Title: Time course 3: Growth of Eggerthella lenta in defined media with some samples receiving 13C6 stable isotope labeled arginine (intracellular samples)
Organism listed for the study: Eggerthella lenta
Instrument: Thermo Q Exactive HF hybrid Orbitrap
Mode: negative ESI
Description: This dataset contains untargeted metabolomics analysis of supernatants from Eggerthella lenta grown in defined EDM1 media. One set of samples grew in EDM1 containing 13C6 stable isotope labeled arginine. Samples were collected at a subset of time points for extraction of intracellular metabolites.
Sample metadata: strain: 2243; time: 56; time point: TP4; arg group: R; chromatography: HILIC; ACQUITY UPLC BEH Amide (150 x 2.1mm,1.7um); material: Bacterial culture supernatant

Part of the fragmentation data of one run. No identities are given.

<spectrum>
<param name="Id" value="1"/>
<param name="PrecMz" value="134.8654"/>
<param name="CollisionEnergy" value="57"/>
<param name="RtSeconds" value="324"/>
<mz>54.0183 134.8654</mz>
<RelativeIntensity>1 100</RelativeIntensity>
</spectrum>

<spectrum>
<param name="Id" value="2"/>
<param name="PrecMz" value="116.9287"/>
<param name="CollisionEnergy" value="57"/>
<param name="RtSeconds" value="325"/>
<mz>73.0295 99.0090 99.9259 116.9286</mz>
<RelativeIntensity>100 11 59 83</RelativeIntensity>
</spectrum>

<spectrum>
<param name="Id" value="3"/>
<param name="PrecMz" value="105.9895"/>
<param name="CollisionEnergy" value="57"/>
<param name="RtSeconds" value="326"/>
<mz>52.1228 56.0287 59.9964 78.8103 85.6158 105.9896</mz>
<RelativeIntensity>2 2 100 3 3 8</RelativeIntensity>
</spectrum>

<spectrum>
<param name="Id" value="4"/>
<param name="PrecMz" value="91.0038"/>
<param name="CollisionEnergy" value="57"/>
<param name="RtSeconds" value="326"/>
<mz>70.8837 84.1206</mz>
<RelativeIntensity>100 99</RelativeIntensity>
</spectrum>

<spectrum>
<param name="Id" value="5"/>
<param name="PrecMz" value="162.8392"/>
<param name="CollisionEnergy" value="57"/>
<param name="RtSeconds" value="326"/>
<mz>61.9883 66.0096 162.8392</mz>
<RelativeIntensity>6 1 100</RelativeIntensity>
</spectrum>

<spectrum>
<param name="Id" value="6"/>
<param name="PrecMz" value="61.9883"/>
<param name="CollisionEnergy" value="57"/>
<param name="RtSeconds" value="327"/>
<mz>61.9883</mz>
<RelativeIntensity>100</RelativeIntensity>
</spectrum>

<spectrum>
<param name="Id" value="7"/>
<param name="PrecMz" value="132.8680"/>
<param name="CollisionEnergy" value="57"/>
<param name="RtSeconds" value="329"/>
<mz>132.8435 132.8679 132.8996 133.0660</mz>
<RelativeIntensity>2 100 2 1</RelativeIntensity>
</spectrum>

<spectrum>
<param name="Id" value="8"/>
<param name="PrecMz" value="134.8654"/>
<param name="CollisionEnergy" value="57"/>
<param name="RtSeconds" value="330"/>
<mz>134.0474 134.8336 134.8655 134.8907</mz>
<RelativeIntensity>1 1 100 2</RelativeIntensity>
</spectrum>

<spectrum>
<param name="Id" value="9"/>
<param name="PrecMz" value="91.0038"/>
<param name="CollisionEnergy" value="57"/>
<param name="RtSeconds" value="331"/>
<mz>71.4276 82.2418 85.6142</mz>
<RelativeIntensity>93 100 93</RelativeIntensity>
</spectrum>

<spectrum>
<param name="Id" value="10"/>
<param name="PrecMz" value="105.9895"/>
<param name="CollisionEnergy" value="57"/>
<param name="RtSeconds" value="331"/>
<mz>52.0883 59.9964 105.9893</mz>
<RelativeIntensity>3 100 11</RelativeIntensity>
</spectrum>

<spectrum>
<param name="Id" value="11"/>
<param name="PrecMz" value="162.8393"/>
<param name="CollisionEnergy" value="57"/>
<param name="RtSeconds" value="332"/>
<mz>50.9137 61.9882 71.9254 103.9729 162.8393</mz>
<RelativeIntensity>1 6 1 1 100</RelativeIntensity>
</spectrum>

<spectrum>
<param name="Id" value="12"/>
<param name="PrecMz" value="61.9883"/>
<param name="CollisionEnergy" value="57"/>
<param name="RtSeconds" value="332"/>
<mz>61.9883</mz>
<RelativeIntensity>100</RelativeIntensity>
</spectrum>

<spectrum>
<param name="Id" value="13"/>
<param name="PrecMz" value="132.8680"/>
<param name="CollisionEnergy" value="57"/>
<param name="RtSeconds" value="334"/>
<mz>67.9700 109.0458 120.0510 132.8679</mz>
<RelativeIntensity>1 1 1 100</RelativeIntensity>
</spectrum>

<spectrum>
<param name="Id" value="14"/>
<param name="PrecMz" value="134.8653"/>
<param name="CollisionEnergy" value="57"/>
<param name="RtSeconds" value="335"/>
<mz>134.0476 134.8351 134.8654 134.8903</mz>
<RelativeIntensity>1 1 100 2</RelativeIntensity>
</spectrum>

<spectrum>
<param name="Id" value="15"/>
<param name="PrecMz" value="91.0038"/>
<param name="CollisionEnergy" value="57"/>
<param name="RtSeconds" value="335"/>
<mz>53.1528 74.5678</mz>
<RelativeIntensity>99 100</RelativeIntensity>
</spectrum>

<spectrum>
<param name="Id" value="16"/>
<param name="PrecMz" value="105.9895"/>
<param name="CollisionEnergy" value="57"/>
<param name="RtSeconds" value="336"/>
<mz>56.7289 59.9964 93.1307 105.9893</mz>
<RelativeIntensity>3 100 3 10</RelativeIntensity>
</spectrum>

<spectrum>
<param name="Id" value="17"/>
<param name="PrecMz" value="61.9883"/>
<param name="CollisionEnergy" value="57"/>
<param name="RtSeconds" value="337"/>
<mz>61.9883</mz>
<RelativeIntensity>100</RelativeIntensity>
</spectrum>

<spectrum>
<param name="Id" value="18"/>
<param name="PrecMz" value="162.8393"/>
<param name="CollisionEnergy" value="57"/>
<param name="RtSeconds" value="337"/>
<mz>61.9883 98.0461 151.0713 162.8392</mz>
<RelativeIntensity>5 1 1 100</RelativeIntensity>
</spectrum>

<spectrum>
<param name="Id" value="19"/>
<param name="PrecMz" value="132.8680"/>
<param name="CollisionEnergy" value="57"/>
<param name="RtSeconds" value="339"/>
<mz>54.0638 66.9768 132.8679</mz>
<RelativeIntensity>1 1 100</RelativeIntensity>
</spectrum>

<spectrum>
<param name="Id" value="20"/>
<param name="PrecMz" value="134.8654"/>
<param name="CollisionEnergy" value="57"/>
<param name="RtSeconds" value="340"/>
<mz>91.9472 99.9254 134.8655</mz>
<RelativeIntensity>1 1 100</RelativeIntensity>
</spectrum>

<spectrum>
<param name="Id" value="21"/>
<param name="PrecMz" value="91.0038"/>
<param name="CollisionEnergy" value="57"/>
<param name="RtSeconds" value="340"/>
<mz>54.9200 54.9671 74.7972 74.8699 87.2273</mz>
<RelativeIntensity>95 91 87 100 99</RelativeIntensity>
</spectrum>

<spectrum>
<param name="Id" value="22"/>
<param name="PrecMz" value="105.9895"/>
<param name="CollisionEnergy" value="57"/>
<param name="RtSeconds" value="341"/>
<mz>59.9964 86.6798 105.9893</mz>
<RelativeIntensity>100 3 13</RelativeIntensity>
</spectrum>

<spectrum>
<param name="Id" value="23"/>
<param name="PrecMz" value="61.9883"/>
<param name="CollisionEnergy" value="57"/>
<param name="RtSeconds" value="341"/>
<mz>61.9883</mz>
<RelativeIntensity>100</RelativeIntensity>
</spectrum>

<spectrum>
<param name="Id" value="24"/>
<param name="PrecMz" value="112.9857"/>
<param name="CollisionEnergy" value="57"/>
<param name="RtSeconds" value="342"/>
<mz>68.9958 112.9860</mz>
<RelativeIntensity>100 5</RelativeIntensity>
</spectrum>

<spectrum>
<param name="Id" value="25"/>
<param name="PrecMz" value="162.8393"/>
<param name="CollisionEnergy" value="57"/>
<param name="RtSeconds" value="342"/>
<mz>57.9144 61.9885 104.9029 162.8393</mz>
<RelativeIntensity>1 5 1 100</RelativeIntensity>
</spectrum>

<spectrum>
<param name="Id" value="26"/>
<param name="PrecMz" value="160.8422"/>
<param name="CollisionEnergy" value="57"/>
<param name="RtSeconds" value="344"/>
<mz>160.8002 160.8423 160.8792 161.0468</mz>
<RelativeIntensity>1 100 1 1</RelativeIntensity>
</spectrum>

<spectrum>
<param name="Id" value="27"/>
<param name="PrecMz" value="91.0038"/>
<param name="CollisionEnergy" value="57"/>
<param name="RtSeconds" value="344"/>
<mz>51.6511 57.7826 63.7339 66.8098 67.1201</mz>
<RelativeIntensity>100 91 70 84 89</RelativeIntensity>
</spectrum>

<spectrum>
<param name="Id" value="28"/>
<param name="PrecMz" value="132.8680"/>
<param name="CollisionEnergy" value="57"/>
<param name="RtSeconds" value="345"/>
<mz>104.8941 132.8679</mz>
<RelativeIntensity>1 100</RelativeIntensity>
</spectrum>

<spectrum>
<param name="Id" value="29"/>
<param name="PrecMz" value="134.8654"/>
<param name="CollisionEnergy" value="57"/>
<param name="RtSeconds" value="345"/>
<mz>108.0693 111.9313 134.8654</mz>
<RelativeIntensity>1 1 100</RelativeIntensity>
</spectrum>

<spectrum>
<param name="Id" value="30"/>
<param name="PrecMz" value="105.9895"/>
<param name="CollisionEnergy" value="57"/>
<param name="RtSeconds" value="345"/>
<mz>57.9082 59.9965 105.9893</mz>
<RelativeIntensity>3 100 13</RelativeIntensity>
</spectrum>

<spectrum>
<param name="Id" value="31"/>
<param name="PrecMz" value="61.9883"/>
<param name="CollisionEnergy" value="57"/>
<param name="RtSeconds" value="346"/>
<mz>61.9883</mz>
<RelativeIntensity>100</RelativeIntensity>
</spectrum>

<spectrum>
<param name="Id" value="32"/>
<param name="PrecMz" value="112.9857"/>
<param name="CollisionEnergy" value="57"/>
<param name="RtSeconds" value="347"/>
<mz>68.9958 112.9856</mz>
<RelativeIntensity>100 4</RelativeIntensity>
</spectrum>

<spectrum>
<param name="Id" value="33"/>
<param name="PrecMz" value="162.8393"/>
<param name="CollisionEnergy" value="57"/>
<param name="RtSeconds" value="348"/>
<mz>61.9883 67.9073 124.0960 156.0105 162.8392</mz>
<RelativeIntensity>4 1 1 1 100</RelativeIntensity>
</spectrum>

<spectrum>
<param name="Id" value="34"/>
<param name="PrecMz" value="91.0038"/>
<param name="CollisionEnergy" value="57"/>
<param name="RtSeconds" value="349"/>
<mz>58.7379 59.9766 82.5700 86.5558</mz>
<RelativeIntensity>83 100 80 90</RelativeIntensity>
</spectrum>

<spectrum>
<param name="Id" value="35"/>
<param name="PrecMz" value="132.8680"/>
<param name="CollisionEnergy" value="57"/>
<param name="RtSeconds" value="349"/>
<mz>132.8334 132.8434 132.8679 132.8971 133.0668</mz>
<RelativeIntensity>1 1 100 1 1</RelativeIntensity>
</spectrum>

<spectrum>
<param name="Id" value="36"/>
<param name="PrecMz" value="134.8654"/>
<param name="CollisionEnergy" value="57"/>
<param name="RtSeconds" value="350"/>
<mz>58.0859 107.9317 134.8655</mz>
<RelativeIntensity>1 1 100</RelativeIntensity>
</spectrum>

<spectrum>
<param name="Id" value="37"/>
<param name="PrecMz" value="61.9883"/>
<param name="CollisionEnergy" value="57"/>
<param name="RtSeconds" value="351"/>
<mz>61.9883</mz>
<RelativeIntensity>100</RelativeIntensity>
</spectrum>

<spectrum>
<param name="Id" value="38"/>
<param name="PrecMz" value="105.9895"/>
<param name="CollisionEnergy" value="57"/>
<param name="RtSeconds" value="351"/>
<mz>55.2307 59.9964 105.9898</mz>
<RelativeIntensity>4 100 16</RelativeIntensity>
</spectrum>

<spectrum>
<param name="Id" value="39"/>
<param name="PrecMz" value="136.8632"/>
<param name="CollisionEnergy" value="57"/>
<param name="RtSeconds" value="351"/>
<mz>92.9200 93.0345 93.0460 108.8996 136.8629</mz>
<RelativeIntensity>8 4 2 3 100</RelativeIntensity>
</spectrum>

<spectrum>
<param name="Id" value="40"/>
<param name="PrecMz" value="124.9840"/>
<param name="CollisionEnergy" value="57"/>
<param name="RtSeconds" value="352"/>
<mz>50.0015 51.9730 61.9884 96.9602</mz>
<RelativeIntensity>12 13 100 18</RelativeIntensity>
</spectrum>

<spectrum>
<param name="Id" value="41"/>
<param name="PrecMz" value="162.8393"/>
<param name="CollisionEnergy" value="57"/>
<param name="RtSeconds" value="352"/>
<mz>61.9881 82.1086 162.8393</mz>
<RelativeIntensity>3 1 100</RelativeIntensity>
</spectrum>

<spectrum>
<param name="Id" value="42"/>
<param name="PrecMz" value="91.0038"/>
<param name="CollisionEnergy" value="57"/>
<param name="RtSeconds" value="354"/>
<mz>59.0574 60.0737 62.9709 77.9142 78.0654 79.9175 87.1137</mz>
<RelativeIntensity>83 100 75 99 89 88 95</RelativeIntensity>
</spectrum>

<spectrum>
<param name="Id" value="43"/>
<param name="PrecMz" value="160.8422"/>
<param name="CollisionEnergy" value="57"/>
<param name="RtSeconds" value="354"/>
<mz>61.9882 67.0757 85.0296 116.9283 124.0128 160.8422</mz>
<RelativeIntensity>1 1 1 1 1 100</RelativeIntensity>
</spectrum>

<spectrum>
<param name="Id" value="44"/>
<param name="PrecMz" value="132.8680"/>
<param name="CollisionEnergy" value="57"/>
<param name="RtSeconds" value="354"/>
<mz>132.8440 132.8679 132.8961</mz>
<RelativeIntensity>1 100 2</RelativeIntensity>
</spectrum>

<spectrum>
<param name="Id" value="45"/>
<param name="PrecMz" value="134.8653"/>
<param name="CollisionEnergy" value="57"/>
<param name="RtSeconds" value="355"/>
<mz>79.9443 98.8812 134.8654</mz>
<RelativeIntensity>1 1 100</RelativeIntensity>
</spectrum>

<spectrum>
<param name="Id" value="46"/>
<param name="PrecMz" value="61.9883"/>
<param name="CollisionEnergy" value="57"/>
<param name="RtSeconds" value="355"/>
<mz>61.9883</mz>
<RelativeIntensity>100</RelativeIntensity>
</spectrum>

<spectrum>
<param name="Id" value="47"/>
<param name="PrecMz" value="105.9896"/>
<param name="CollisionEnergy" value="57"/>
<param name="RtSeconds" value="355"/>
<mz>59.9964 105.9894</mz>
<RelativeIntensity>100 13</RelativeIntensity>
</spectrum>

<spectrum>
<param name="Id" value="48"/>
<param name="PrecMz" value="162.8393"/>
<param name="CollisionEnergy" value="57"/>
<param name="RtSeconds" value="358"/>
<mz>61.9883 66.0097 162.8392</mz>
<RelativeIntensity>3 1 100</RelativeIntensity>
</spectrum>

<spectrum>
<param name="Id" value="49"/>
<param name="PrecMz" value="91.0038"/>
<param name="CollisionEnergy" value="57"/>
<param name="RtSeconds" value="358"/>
<mz>50.4077 72.4477</mz>
<RelativeIntensity>100 99</RelativeIntensity>
</spectrum>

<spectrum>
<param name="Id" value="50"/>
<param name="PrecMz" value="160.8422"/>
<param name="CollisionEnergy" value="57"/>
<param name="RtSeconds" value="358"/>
<mz>61.9886 104.9078 160.8422</mz>
<RelativeIntensity>1 1 100</RelativeIntensity>
</spectrum>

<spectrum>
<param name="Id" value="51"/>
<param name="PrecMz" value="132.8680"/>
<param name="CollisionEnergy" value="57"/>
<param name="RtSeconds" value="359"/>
<mz>50.9632 55.9322 81.0649 104.8945 132.8680</mz>
<RelativeIntensity>1 1 1 1 100</RelativeIntensity>
</spectrum>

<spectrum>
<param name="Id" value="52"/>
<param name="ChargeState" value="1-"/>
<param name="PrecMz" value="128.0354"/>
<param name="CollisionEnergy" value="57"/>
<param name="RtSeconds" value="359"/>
<mz>128.0354</mz>
<RelativeIntensity>100</RelativeIntensity>
</spectrum>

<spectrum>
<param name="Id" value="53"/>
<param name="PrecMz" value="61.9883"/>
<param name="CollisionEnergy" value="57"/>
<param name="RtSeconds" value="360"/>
<mz>61.9883</mz>
<RelativeIntensity>100</RelativeIntensity>
</spectrum>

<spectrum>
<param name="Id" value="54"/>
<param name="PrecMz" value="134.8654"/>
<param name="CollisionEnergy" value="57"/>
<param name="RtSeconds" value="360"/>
<mz>134.8355 134.8654 134.8901</mz>
<RelativeIntensity>1 100 1</RelativeIntensity>
</spectrum>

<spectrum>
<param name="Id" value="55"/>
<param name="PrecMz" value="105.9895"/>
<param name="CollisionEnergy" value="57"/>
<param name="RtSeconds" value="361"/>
<mz>59.9964 67.9778 79.0759 105.9892</mz>
<RelativeIntensity>100 5 6 13</RelativeIntensity>
</spectrum>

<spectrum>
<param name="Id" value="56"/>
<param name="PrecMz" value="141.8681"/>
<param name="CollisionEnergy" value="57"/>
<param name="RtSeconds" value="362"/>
<mz>71.8837 104.8990 139.8295 141.8681</mz>
<RelativeIntensity>9 8 9 100</RelativeIntensity>
</spectrum>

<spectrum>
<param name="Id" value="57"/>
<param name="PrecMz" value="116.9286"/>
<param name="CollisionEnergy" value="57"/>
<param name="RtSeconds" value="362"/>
<mz>73.0295 74.0248 99.0087 99.9259 116.9286</mz>
<RelativeIntensity>100 3 11 61 83</RelativeIntensity>
</spectrum>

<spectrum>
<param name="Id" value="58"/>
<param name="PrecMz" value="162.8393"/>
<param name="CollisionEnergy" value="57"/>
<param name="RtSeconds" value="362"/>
<mz>61.9883 66.0098 162.8392</mz>
<RelativeIntensity>2 1 100</RelativeIntensity>
</spectrum>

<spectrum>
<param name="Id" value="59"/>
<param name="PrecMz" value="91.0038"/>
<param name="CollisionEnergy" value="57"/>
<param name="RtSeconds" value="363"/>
<mz>59.8091 61.1006 63.8570 73.0206 75.6634</mz>
<RelativeIntensity>78 100 73 71 73</RelativeIntensity>
</spectrum>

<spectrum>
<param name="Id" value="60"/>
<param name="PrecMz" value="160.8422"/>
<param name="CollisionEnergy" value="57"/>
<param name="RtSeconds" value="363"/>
<mz>160.7977 160.8109 160.8177 160.8422 160.8796</mz>
<RelativeIntensity>1 1 1 100 1</RelativeIntensity>
</spectrum>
